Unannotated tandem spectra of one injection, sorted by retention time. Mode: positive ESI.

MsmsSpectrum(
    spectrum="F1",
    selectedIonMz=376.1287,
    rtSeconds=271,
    mz=[116.0724, 147.0554, 167.0522, 185.0698, 188.1477, 195.0331, 213.0666, 224.0849, 285.1903, 308.0293, 330.1180, 331.1265, 374.1338, 376.1343],
    RelativeIntensity=[37, 26, 60, 47, 27, 21, 44, 29, 29, 20, 100, 35, 21, 54]
)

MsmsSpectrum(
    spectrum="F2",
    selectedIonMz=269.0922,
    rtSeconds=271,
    mz=[102.0540, 138.1215, 182.0803, 194.0812, 195.0891, 196.0617, 218.1212, 223.0984, 240.8871, 241.0844, 242.0969, 251.0918, 254.0777, 269.0961],
    RelativeIntensity=[8, 9, 9, 9, 15, 8, 7, 10, 9, 17, 12, 10, 9, 100]
)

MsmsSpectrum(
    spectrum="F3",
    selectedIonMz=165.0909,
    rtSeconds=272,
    mz=[79.0561, 105.0418, 120.0872, 123.0416, 139.1245, 147.0847, 148.0772, 165.0881],
    RelativeIntensity=[7, 8, 8, 10, 7, 11, 6, 100]
)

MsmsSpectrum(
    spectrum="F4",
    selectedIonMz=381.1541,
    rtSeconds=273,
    mz=[102.0544, 105.0331, 160.0801, 243.1353, 244.1354, 268.1702, 273.1390, 294.2201, 295.1115, 301.0663, 301.1352, 335.2117, 344.1863, 381.1576],
    RelativeIntensity=[14, 15, 15, 16, 15, 14, 67, 19, 19, 26, 17, 16, 17, 100]
)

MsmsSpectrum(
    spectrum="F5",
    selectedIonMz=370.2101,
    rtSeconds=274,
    mz=[178.0600, 183.1524, 185.0643, 188.0527, 197.1263, 206.0570, 220.1613, 229.1344, 229.1545, 260.1942, 273.1350, 274.1390, 276.0419, 301.1318],
    RelativeIntensity=[15, 12, 8, 13, 7, 27, 8, 34, 66, 11, 100, 19, 9, 50]
)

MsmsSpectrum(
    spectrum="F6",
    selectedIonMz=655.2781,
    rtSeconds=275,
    mz=[229.1582, 244.1278, 464.1971, 464.2243, 478.2349, 523.2275, 524.2430, 537.2393, 538.2520, 582.2444, 596.2645, 652.3903, 653.4178, 655.2750],
    RelativeIntensity=[5, 12, 5, 7, 4, 9, 3, 8, 4, 3, 14, 5, 3, 100]
)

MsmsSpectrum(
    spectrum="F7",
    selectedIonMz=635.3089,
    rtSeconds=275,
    mz=[93.0694, 116.0708, 229.1499, 261.1172, 263.1102, 301.1519, 315.1283, 357.1826, 376.1874, 502.2709, 520.2427, 521.2386, 633.2859, 635.3087],
    RelativeIntensity=[15, 28, 38, 14, 15, 18, 15, 100, 30, 19, 63, 28, 14, 45]
)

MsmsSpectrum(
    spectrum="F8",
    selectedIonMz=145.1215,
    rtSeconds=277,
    mz=[87.0438, 89.0462, 101.0619, 103.0795, 115.0726, 120.8934, 145.1200],
    RelativeIntensity=[16, 14, 27, 39, 17, 15, 100]
)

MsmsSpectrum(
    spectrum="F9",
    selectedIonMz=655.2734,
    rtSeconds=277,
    mz=[183.1476, 213.1368, 227.0959, 230.1422, 244.1265, 346.6707, 355.0172, 427.2544, 440.2686, 464.2327, 523.2268, 596.2557, 652.4102, 653.3806],
    RelativeIntensity=[46, 66, 49, 42, 81, 43, 43, 45, 40, 44, 93, 100, 41, 53]
)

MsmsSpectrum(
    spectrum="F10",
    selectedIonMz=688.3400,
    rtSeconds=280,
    mz=[183.1539, 211.1339, 240.0763, 245.1192, 268.0678, 326.2140, 327.2037, 335.1515, 336.1521, 363.1414, 460.2000, 573.2783, 574.2750, 688.3333],
    RelativeIntensity=[35, 15, 24, 19, 16, 54, 15, 100, 18, 32, 27, 45, 19, 22]
)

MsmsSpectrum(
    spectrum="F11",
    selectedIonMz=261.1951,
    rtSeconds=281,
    mz=[150.0087, 177.0328, 203.1490, 211.0164, 225.0558, 243.1744, 244.0820, 245.1786, 261.1978],
    RelativeIntensity=[8, 7, 13, 2, 9, 5, 2, 7, 100]
)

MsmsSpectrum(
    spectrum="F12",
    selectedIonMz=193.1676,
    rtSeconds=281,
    mz=[96.0647, 152.9704, 191.1489],
    RelativeIntensity=[100, 31, 66]
)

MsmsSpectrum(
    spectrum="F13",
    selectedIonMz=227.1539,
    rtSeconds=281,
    mz=[178.0472, 181.0990, 193.1629, 199.0891, 211.1008],
    RelativeIntensity=[42, 100, 60, 65, 87]
)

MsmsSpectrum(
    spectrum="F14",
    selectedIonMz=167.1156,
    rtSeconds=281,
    mz=[84.9548, 103.0570, 120.0803, 143.9951, 167.1160],
    RelativeIntensity=[18, 26, 46, 8, 100]
)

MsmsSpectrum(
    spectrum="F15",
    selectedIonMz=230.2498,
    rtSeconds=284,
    mz=[159.1016, 181.0991, 182.0980, 183.1517, 184.0753, 212.2416, 213.1141, 230.2469],
    RelativeIntensity=[17, 11, 16, 7, 7, 16, 8, 100]
)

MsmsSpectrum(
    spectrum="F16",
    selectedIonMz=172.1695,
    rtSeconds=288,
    mz=[150.0122, 172.1711],
    RelativeIntensity=[21, 100]
)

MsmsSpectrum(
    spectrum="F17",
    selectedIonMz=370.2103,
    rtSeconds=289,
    mz=[132.1029, 178.0628, 183.1500, 188.0427, 206.0499, 207.0575, 211.1463, 217.0661, 229.1566, 232.1330, 244.1208, 273.1368, 301.1284, 302.1332],
    RelativeIntensity=[9, 9, 14, 25, 20, 7, 13, 9, 90, 10, 7, 100, 45, 9]
)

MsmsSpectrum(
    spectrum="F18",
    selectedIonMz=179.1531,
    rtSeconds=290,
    mz=[109.0200, 123.0945, 128.9780, 161.1086, 179.1565],
    RelativeIntensity=[6, 15, 10, 6, 100]
)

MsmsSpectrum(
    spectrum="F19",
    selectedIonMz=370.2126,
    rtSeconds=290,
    mz=[132.0908, 183.1447, 211.1383, 212.1632, 229.1107, 229.1570, 230.0341, 231.1338, 273.1315, 301.1224, 307.0453, 341.0464, 344.1258, 368.1518],
    RelativeIntensity=[12, 17, 11, 11, 14, 100, 12, 12, 38, 44, 14, 12, 12, 18]
)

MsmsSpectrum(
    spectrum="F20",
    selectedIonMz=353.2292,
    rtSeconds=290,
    mz=[162.9989, 215.1311, 219.1132, 234.8992, 253.0710, 259.1192, 271.0966, 289.0824, 289.1152, 301.0930, 307.0845, 335.1996, 349.0487, 353.2278],
    RelativeIntensity=[27, 22, 36, 39, 22, 22, 23, 32, 30, 18, 22, 26, 24, 100]
)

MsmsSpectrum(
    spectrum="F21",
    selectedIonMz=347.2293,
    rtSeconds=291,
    mz=[91.0539, 120.0758, 151.1109, 154.1628, 182.1373, 200.1646, 201.1634, 223.1587, 251.1237, 251.1574, 291.1911, 299.0978, 345.2202, 347.2326],
    RelativeIntensity=[8, 9, 8, 8, 10, 100, 21, 7, 6, 11, 6, 7, 10, 20]
)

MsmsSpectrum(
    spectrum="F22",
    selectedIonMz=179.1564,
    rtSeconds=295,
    mz=[81.0679, 120.0835, 123.0571, 172.9370, 179.1528],
    RelativeIntensity=[12, 13, 7, 12, 100]
)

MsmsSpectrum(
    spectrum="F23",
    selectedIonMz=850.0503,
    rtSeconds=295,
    mz=[134.0479, 182.0964, 295.0078, 319.9321, 343.9429, 398.2782, 410.9699, 431.9597, 445.1860, 642.3096, 675.9760, 769.3644, 808.0030, 809.0000],
    RelativeIntensity=[7, 6, 6, 18, 7, 6, 6, 10, 6, 6, 19, 6, 100, 12]
)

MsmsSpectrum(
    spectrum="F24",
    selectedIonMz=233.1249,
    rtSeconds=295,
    mz=[129.0562, 216.1441, 217.1120],
    RelativeIntensity=[72, 100, 84]
)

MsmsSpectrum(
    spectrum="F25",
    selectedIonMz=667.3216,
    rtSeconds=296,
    mz=[167.0657, 184.0809, 185.0616, 195.0573, 209.0948, 213.0555, 229.1576, 230.1161, 264.1144, 265.1104, 292.1083, 293.1122, 294.1161, 667.3250],
    RelativeIntensity=[2, 1, 2, 3, 2, 2, 2, 2, 44, 4, 100, 18, 2, 3]
)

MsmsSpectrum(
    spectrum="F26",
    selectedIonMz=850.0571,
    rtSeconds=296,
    mz=[188.1009, 211.1454, 217.0648, 231.9611, 299.9374, 320.9131, 333.3646, 431.9448, 472.9634, 543.9403, 558.2047, 655.9582, 808.0051, 809.0059],
    RelativeIntensity=[10, 11, 10, 12, 12, 13, 10, 10, 13, 10, 13, 17, 100, 10]
)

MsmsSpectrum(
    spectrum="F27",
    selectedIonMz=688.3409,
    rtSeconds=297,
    mz=[183.1483, 211.1443, 229.1543, 250.0618, 268.0708, 326.2069, 335.1493, 336.1539, 363.1450, 364.1472, 460.1889, 573.2759, 574.2780, 688.3481],
    RelativeIntensity=[35, 40, 9, 23, 43, 100, 48, 14, 43, 11, 18, 36, 13, 21]
)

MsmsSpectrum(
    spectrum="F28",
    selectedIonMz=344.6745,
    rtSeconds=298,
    mz=[86.0997, 105.0339, 116.0694, 130.0881, 154.0746, 159.0981, 199.1521, 229.1622, 267.0661, 268.0706, 321.0733, 335.0270, 335.1526, 336.1524],
    RelativeIntensity=[11, 14, 100, 11, 10, 9, 9, 14, 9, 66, 10, 13, 82, 33]
)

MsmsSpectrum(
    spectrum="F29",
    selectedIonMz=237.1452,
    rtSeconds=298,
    mz=[113.0778, 123.0833, 169.0901, 177.0653, 213.9319, 237.1424],
    RelativeIntensity=[17, 15, 13, 8, 9, 100]
)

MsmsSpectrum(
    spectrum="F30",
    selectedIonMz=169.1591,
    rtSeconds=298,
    mz=[168.0896, 168.1194, 169.0806, 169.1607],
    RelativeIntensity=[9, 32, 14, 100]
)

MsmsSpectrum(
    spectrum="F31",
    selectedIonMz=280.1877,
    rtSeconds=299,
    mz=[130.0567, 192.0834, 233.1207, 251.0747, 263.1268, 271.1228, 278.1877, 280.1844],
    RelativeIntensity=[7, 11, 2, 11, 6, 4, 22, 100]
)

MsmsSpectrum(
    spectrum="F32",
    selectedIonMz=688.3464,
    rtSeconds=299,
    mz=[205.0910, 211.1394, 229.1617, 249.0693, 250.0677, 268.0620, 288.0453, 326.2112, 335.1503, 363.1474, 573.2510, 573.2897, 574.2888, 575.2769],
    RelativeIntensity=[22, 39, 28, 22, 18, 22, 18, 100, 53, 37, 28, 29, 26, 16]
)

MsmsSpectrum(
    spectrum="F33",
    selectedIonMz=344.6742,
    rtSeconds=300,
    mz=[116.0735, 199.1201, 204.1450, 208.1189, 229.1582, 230.1119, 230.1584, 243.0595, 250.0604, 269.1273, 285.1040, 321.0861, 327.2130, 335.1381],
    RelativeIntensity=[100, 16, 16, 21, 29, 17, 18, 21, 22, 19, 18, 16, 17, 17]
)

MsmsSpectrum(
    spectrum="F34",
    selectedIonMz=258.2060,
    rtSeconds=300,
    mz=[86.0928, 127.1189, 132.1018, 165.0128, 197.1337, 211.0982, 212.1670, 212.1994, 213.2047, 214.1119, 219.1105, 231.1082, 240.2001, 253.0664],
    RelativeIntensity=[42, 14, 100, 14, 19, 16, 16, 52, 17, 13, 14, 14, 20, 23]
)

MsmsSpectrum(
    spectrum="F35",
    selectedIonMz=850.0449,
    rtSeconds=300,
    mz=[231.1302, 246.9268, 264.1350, 346.0647, 425.9151, 432.9182, 523.9604, 617.0587, 675.9290, 675.9844, 790.4062, 808.0015, 809.0110, 850.0403],
    RelativeIntensity=[7, 8, 7, 6, 6, 6, 8, 7, 6, 15, 7, 100, 11, 35]
)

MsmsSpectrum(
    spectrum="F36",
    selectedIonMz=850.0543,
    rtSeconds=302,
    mz=[161.0081, 236.9588, 248.9123, 263.0244, 359.9519, 373.0898, 388.9750, 391.9399, 445.1306, 563.9708, 675.9560, 675.9812, 808.0009, 809.0214],
    RelativeIntensity=[9, 20, 9, 9, 8, 8, 9, 11, 9, 12, 9, 10, 100, 30]
)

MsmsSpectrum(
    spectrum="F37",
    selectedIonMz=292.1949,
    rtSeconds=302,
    mz=[120.0794, 121.0673, 132.1011, 166.0355, 166.0862, 167.0716, 167.0889, 168.0732, 192.1051, 211.1720, 245.0241, 247.1880, 275.1893, 292.1922],
    RelativeIntensity=[26, 4, 4, 2, 100, 16, 7, 3, 3, 2, 3, 4, 6, 27]
)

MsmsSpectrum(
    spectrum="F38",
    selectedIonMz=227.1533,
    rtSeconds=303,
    mz=[114.0831, 167.1115, 181.0979, 181.9543, 182.1571, 203.0013, 209.1035],
    RelativeIntensity=[54, 42, 100, 69, 74, 74, 54]
)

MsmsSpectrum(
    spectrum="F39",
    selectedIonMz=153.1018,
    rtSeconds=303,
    mz=[135.0654, 153.1042],
    RelativeIntensity=[17, 100]
)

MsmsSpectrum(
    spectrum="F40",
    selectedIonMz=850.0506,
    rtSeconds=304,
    mz=[221.9341, 245.9485, 254.1411, 256.9710, 359.9584, 411.9536, 431.9448, 451.9795, 563.9805, 675.9787, 807.7966, 808.0008, 809.0086, 850.0547],
    RelativeIntensity=[8, 6, 7, 8, 6, 7, 13, 11, 10, 17, 7, 100, 9, 39]
)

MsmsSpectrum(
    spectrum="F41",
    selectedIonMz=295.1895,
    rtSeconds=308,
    mz=[101.0192, 116.0647, 161.0913, 183.0553, 203.1119, 213.0339, 221.1184, 235.0601, 239.1159, 243.0375, 265.2065, 267.1691, 279.2394, 293.1460],
    RelativeIntensity=[28, 36, 33, 49, 76, 33, 85, 30, 100, 57, 34, 34, 38, 29]
)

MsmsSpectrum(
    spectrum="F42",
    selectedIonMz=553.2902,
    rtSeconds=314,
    mz=[119.0836, 121.0773, 139.0453, 139.0833, 230.1065, 235.0773, 244.1390, 268.1362, 281.1396, 354.2050, 415.2130, 416.2184, 438.2000, 551.1283],
    RelativeIntensity=[71, 30, 17, 69, 21, 15, 14, 13, 30, 13, 100, 31, 11, 20]
)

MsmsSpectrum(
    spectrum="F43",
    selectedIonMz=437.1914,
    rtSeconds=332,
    mz=[86.0946, 118.0832, 199.0688, 201.1221, 232.0461, 272.1007, 282.9781, 292.0562, 326.2081, 343.2574, 435.1470, 437.1937],
    RelativeIntensity=[9, 10, 7, 6, 7, 8, 4, 10, 6, 9, 3, 100]
)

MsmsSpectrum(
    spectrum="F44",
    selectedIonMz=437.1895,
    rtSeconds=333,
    mz=[158.9244, 234.9939, 242.0242, 244.1575, 269.0421, 286.1286, 287.0243, 317.1859, 319.2489, 377.0125, 377.1585, 379.1719, 435.1747, 437.1935],
    RelativeIntensity=[14, 16, 10, 13, 12, 20, 20, 13, 12, 14, 18, 5, 22, 100]
)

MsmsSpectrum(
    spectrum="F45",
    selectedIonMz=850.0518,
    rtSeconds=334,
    mz=[86.0981, 173.0919, 201.0784, 215.1391, 243.1149, 250.9134, 329.1716, 401.2011, 411.9453, 510.2219, 563.9651, 807.9987, 809.0090, 850.0438],
    RelativeIntensity=[9, 14, 12, 26, 12, 9, 10, 9, 10, 9, 10, 100, 10, 25]
)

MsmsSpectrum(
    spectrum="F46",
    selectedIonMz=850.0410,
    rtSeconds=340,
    mz=[105.0554, 129.1006, 215.1396, 226.1096, 243.1336, 244.1338, 294.1708, 419.1790, 498.2844, 510.2033, 543.9529, 675.9851, 807.9907, 809.0131],
    RelativeIntensity=[10, 10, 25, 10, 20, 9, 14, 12, 9, 11, 14, 19, 100, 11]
)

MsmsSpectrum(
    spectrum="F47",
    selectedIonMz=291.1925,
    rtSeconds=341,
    mz=[149.0880, 161.1005, 187.1153, 189.1626, 203.1040, 219.1049, 233.1365, 233.1585, 235.0694, 248.1346, 249.1835, 249.3060, 250.1881, 291.1884],
    RelativeIntensity=[9, 37, 8, 12, 8, 6, 15, 9, 9, 7, 100, 11, 10, 53]
)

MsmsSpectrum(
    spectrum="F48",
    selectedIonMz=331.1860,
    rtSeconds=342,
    mz=[104.0536, 106.0660, 164.9208, 268.1483, 271.1061, 276.1617, 329.1579, 331.1877],
    RelativeIntensity=[9, 10, 7, 7, 8, 20, 5, 100]
)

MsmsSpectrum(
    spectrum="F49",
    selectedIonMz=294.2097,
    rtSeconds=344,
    mz=[123.0830, 137.0591, 157.1004, 165.0532, 176.0872, 179.1163, 193.1240, 221.1144, 222.1204, 233.2311, 235.1339, 277.1723, 278.1902, 292.2031],
    RelativeIntensity=[6, 9, 10, 7, 9, 7, 19, 100, 16, 8, 8, 23, 11, 9]
)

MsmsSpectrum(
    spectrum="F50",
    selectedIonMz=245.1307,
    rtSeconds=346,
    mz=[115.9604, 165.1690, 191.1509, 219.1753, 220.0781, 221.1450, 245.1295],
    RelativeIntensity=[16, 18, 12, 11, 26, 19, 100]
)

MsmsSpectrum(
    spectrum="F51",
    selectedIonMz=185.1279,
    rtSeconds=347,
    mz=[102.9665, 127.0880, 140.0938, 155.9739, 175.0843, 177.9793, 181.1028, 185.1275],
    RelativeIntensity=[25, 15, 7, 24, 24, 10, 18, 100]
)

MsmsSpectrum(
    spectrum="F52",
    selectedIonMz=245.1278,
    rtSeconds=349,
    mz=[121.0789, 129.1027, 131.0913, 217.1380, 221.1437],
    RelativeIntensity=[87, 58, 75, 62, 100]
)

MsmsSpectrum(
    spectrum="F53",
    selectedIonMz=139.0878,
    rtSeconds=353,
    mz=[121.0754, 139.0842],
    RelativeIntensity=[4, 100]
)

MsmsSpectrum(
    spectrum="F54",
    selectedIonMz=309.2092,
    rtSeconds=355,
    mz=[82.9364, 85.0260, 161.0879, 163.1046, 175.1171, 193.1151, 209.1149, 217.0844, 221.1137, 253.1438, 291.1920, 297.1821, 303.0946, 309.2130],
    RelativeIntensity=[18, 16, 17, 18, 14, 21, 15, 13, 98, 14, 15, 16, 13, 100]
)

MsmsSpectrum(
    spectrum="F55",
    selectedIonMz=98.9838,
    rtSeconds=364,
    mz=[98.5146, 98.9860, 99.2650],
    RelativeIntensity=[22, 100, 6]
)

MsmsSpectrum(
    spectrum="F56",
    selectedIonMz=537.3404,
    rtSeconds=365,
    mz=[86.0760, 86.1002, 104.0535, 160.0480, 171.1125, 183.1248, 199.1042, 228.1668, 298.2369, 302.1518, 330.1425, 442.2791, 534.3973, 537.3335],
    RelativeIntensity=[10, 9, 8, 6, 8, 5, 5, 5, 5, 9, 11, 5, 7, 100]
)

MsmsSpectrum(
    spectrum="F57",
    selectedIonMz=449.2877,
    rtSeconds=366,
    mz=[155.1608, 171.1169, 172.9614, 215.0930, 234.8871, 251.0226, 277.1783, 413.3474, 449.2880],
    RelativeIntensity=[6, 6, 11, 7, 6, 6, 5, 2, 100]
)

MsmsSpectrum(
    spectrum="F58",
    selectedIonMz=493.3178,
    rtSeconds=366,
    mz=[184.0742, 214.0020, 219.1134, 220.1176, 237.1219, 243.1202, 273.0607, 300.1718, 315.1411, 332.2220, 348.1412, 491.0807, 491.2353, 493.3157],
    RelativeIntensity=[8, 7, 11, 10, 16, 6, 7, 8, 14, 8, 8, 9, 8, 100]
)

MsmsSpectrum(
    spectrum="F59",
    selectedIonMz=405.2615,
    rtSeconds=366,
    mz=[86.0967, 129.0719, 129.1105, 215.0057, 219.1159, 219.1483, 335.6985, 357.0758, 359.7861, 370.6897, 402.9496, 403.2471, 405.2581],
    RelativeIntensity=[27, 28, 22, 12, 9, 6, 21, 17, 16, 26, 14, 18, 100]
)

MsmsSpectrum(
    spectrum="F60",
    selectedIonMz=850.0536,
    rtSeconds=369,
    mz=[183.1130, 194.1341, 201.0971, 268.1190, 392.1257, 411.9369, 493.9672, 555.7745, 584.7684, 655.9841, 806.4893, 807.9982, 809.0079, 809.9631],
    RelativeIntensity=[9, 11, 13, 8, 9, 14, 10, 8, 11, 12, 8, 100, 38, 9]
)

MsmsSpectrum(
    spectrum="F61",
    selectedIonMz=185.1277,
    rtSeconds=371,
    mz=[100.9564, 101.9482, 161.9712, 163.0045, 167.1349, 169.0696, 185.1282],
    RelativeIntensity=[18, 11, 4, 16, 16, 21, 100]
)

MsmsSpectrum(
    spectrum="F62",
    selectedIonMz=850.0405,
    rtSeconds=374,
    mz=[213.1552, 235.0016, 243.0955, 256.9646, 276.9784, 288.0819, 431.9477, 449.1561, 452.9142, 475.1537, 525.3080, 807.8951, 808.0052, 808.9927],
    RelativeIntensity=[13, 14, 15, 14, 22, 16, 14, 17, 16, 15, 14, 19, 100, 29]
)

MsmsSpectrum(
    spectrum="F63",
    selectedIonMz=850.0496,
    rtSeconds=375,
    mz=[216.1383, 243.9379, 248.9361, 268.9402, 295.1429, 319.9351, 348.9772, 394.2493, 493.9577, 675.9915, 807.8603, 807.9979, 809.0130, 850.0424],
    RelativeIntensity=[10, 12, 14, 10, 11, 13, 10, 13, 10, 23, 10, 100, 12, 38]
)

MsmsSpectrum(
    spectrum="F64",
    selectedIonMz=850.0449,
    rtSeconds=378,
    mz=[130.0842, 232.9297, 330.1175, 370.2761, 441.8402, 451.9567, 455.2664, 675.9949, 807.8987, 807.9932, 808.9362, 808.9877, 809.8016, 850.0442],
    RelativeIntensity=[12, 14, 13, 12, 11, 15, 14, 16, 24, 100, 23, 20, 13, 69]
)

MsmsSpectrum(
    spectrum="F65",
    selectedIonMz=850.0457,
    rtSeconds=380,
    mz=[173.9946, 175.9875, 227.9344, 248.9991, 330.2113, 359.9553, 523.9445, 543.9769, 675.9503, 676.0011, 807.8868, 808.0001, 808.9995, 850.0417],
    RelativeIntensity=[16, 16, 11, 10, 10, 11, 10, 12, 18, 20, 13, 100, 32, 53]
)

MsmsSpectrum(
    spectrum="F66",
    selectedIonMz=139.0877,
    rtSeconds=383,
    mz=[121.0736, 139.0869],
    RelativeIntensity=[15, 100]
)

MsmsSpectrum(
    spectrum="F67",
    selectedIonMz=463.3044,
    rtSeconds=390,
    mz=[249.9707, 267.0863, 277.1149, 301.0707, 312.8255, 323.2481, 331.1073, 345.2298, 379.0616, 403.3078, 460.3427, 463.3015],
    RelativeIntensity=[9, 6, 13, 19, 6, 4, 16, 10, 8, 12, 7, 100]
)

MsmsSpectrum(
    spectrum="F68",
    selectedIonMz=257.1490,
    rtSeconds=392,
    mz=[109.0995, 167.0399, 195.9522, 197.1330, 240.0797, 252.1455],
    RelativeIntensity=[83, 85, 19, 61, 100, 58]
)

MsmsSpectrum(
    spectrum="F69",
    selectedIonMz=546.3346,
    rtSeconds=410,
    mz=[263.0463, 264.0523, 319.1103, 320.1074, 375.1696, 376.1774, 377.1787, 431.2306, 432.2363, 487.2359, 487.2988, 488.3006, 489.2880, 509.2776],
    RelativeIntensity=[37, 6, 37, 11, 73, 17, 5, 27, 9, 10, 100, 31, 4, 4]
)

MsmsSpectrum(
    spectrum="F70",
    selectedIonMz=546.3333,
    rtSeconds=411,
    mz=[263.0468, 264.0497, 319.1101, 320.1190, 375.1718, 376.1745, 377.1572, 431.2334, 432.2380, 433.2409, 487.2953, 488.3030, 489.3129, 509.2985],
    RelativeIntensity=[45, 5, 31, 8, 69, 23, 3, 27, 11, 4, 100, 25, 3, 3]
)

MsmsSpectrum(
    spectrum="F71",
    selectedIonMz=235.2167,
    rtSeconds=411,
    mz=[123.0641, 207.0986, 235.2185],
    RelativeIntensity=[9, 10, 100]
)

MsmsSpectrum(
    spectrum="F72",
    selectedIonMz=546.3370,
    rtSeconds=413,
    mz=[104.0532, 263.0488, 264.0519, 319.1121, 320.1098, 375.1736, 376.1749, 393.1743, 431.2310, 432.2412, 487.2969, 488.3029, 489.2963, 509.2866],
    RelativeIntensity=[5, 33, 5, 39, 8, 100, 13, 4, 16, 18, 95, 32, 5, 5]
)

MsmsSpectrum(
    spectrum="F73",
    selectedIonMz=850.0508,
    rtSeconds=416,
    mz=[278.9732, 375.1530, 431.2026, 431.2334, 441.9543, 447.1577, 487.1981, 487.3067, 592.0026, 675.9838, 807.9024, 808.0033, 808.9299, 809.0059],
    RelativeIntensity=[12, 17, 13, 24, 12, 22, 14, 31, 12, 14, 15, 100, 13, 22]
)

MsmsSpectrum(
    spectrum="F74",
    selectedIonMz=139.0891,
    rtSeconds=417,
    mz=[121.0809, 139.0881],
    RelativeIntensity=[17, 100]
)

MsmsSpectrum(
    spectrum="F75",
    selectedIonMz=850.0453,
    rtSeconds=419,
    mz=[236.9539, 248.8976, 290.8983, 375.1615, 431.2302, 450.9409, 487.3011, 541.9995, 655.9849, 676.0017, 808.0057, 808.9966, 847.9719, 850.0355],
    RelativeIntensity=[20, 15, 17, 23, 16, 18, 31, 17, 23, 28, 100, 29, 15, 64]
)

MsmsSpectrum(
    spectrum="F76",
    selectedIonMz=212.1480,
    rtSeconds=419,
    mz=[95.0849, 97.1030, 109.0981, 113.0966, 156.1657, 183.1456, 193.2009, 194.1950, 212.1466],
    RelativeIntensity=[80, 65, 31, 27, 32, 56, 33, 35, 100]
)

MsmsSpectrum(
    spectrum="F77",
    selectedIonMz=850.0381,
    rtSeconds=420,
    mz=[166.9454, 171.1103, 229.1133, 261.0892, 319.9282, 408.1500, 583.9018, 635.9868, 675.9902, 696.0326, 807.8539, 807.9926, 808.9939, 850.0468],
    RelativeIntensity=[9, 11, 11, 21, 15, 12, 12, 14, 21, 10, 9, 100, 17, 42]
)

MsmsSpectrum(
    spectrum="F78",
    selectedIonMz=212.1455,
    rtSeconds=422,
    mz=[86.0885, 96.9215, 138.1103, 183.1497, 184.1539, 209.1161, 212.1475],
    RelativeIntensity=[45, 41, 10, 59, 11, 25, 100]
)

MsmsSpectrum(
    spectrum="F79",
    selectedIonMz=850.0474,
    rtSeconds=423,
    mz=[233.1311, 320.9066, 331.9821, 349.9469, 359.9540, 375.1821, 563.9555, 586.9893, 655.9629, 675.9498, 675.9984, 807.9977, 809.0313, 850.0591],
    RelativeIntensity=[10, 8, 9, 8, 8, 10, 8, 7, 12, 12, 7, 100, 11, 59]
)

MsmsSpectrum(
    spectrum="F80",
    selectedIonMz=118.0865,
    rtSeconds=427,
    mz=[117.9566, 118.0889, 118.5083],
    RelativeIntensity=[27, 100, 4]
)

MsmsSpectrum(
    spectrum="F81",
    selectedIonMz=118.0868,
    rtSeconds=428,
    mz=[117.9245, 118.0856, 118.4652, 118.5442],
    RelativeIntensity=[19, 100, 5, 11]
)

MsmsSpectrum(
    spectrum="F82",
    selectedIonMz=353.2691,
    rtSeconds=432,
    mz=[95.0831, 215.0572, 242.1122, 267.0524, 289.0342, 309.0583, 313.2952, 314.2882, 331.2996, 332.2773, 332.3148, 351.0087, 351.2734, 353.2707],
    RelativeIntensity=[13, 9, 8, 4, 5, 3, 5, 11, 12, 7, 10, 9, 14, 100]
)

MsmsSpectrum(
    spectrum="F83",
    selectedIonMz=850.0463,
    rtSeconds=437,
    mz=[167.1172, 319.9143, 359.9378, 370.6510, 379.0096, 482.9901, 515.9915, 519.2607, 675.9644, 807.8975, 808.0109, 808.9637, 809.0362, 850.0355],
    RelativeIntensity=[11, 11, 14, 10, 11, 9, 12, 14, 11, 11, 100, 11, 14, 26]
)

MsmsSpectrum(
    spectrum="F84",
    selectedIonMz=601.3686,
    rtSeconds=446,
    mz=[163.1154, 266.2493, 267.1216, 299.2463, 323.1796, 325.1935, 411.1807, 433.1746, 471.2357, 489.2449, 490.2574, 527.2803, 527.3459, 545.3248],
    RelativeIntensity=[24, 19, 100, 17, 63, 23, 22, 29, 29, 45, 24, 25, 16, 34]
)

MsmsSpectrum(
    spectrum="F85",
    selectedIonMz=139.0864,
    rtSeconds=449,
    mz=[80.9521, 116.9653, 139.0875],
    RelativeIntensity=[9, 9, 100]
)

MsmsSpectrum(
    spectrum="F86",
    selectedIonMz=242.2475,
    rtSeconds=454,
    mz=[184.8908, 223.1286, 225.1225, 225.8997],
    RelativeIntensity=[73, 100, 52, 64]
)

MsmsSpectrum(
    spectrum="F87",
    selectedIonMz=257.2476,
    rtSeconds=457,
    mz=[97.1033, 101.0485, 103.0753, 105.0403, 121.1025, 159.1383, 177.1402, 179.1487, 233.8939, 239.2278],
    RelativeIntensity=[57, 91, 53, 100, 49, 43, 69, 84, 44, 51]
)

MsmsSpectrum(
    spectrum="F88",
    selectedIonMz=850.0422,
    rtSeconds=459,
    mz=[161.0348, 232.9173, 331.2014, 369.2979, 377.9909, 388.9901, 443.0534, 651.4370, 675.9847, 807.8932, 807.9838, 808.3667, 808.9944, 850.0487],
    RelativeIntensity=[14, 8, 10, 10, 8, 8, 10, 8, 16, 16, 100, 8, 18, 41]
)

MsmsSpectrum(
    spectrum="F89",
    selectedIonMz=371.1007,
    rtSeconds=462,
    mz=[97.1013, 180.8932, 228.1948, 240.9494, 251.1915, 266.9754, 269.9785, 285.0137, 303.0092, 325.0510, 348.0520, 355.0680, 356.0828, 369.1567],
    RelativeIntensity=[18, 11, 17, 16, 12, 13, 11, 63, 13, 12, 10, 100, 21, 19]
)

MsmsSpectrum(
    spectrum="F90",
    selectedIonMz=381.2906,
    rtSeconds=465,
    mz=[243.1695, 337.3345, 364.3322],
    RelativeIntensity=[90, 73, 100]
)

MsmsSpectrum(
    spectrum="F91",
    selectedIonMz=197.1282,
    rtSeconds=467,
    mz=[98.0406, 169.1137, 169.1354, 197.1310],
    RelativeIntensity=[5, 8, 15, 100]
)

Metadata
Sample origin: Staphylococcus capitis
Instrument: maXis
Sample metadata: medium: Tryptic Soy Broth; material: bacterial culture supernatant extract; extract: methanol; setting: healthy human skin isolate
Title: Staphylococcus healthy skin isolates
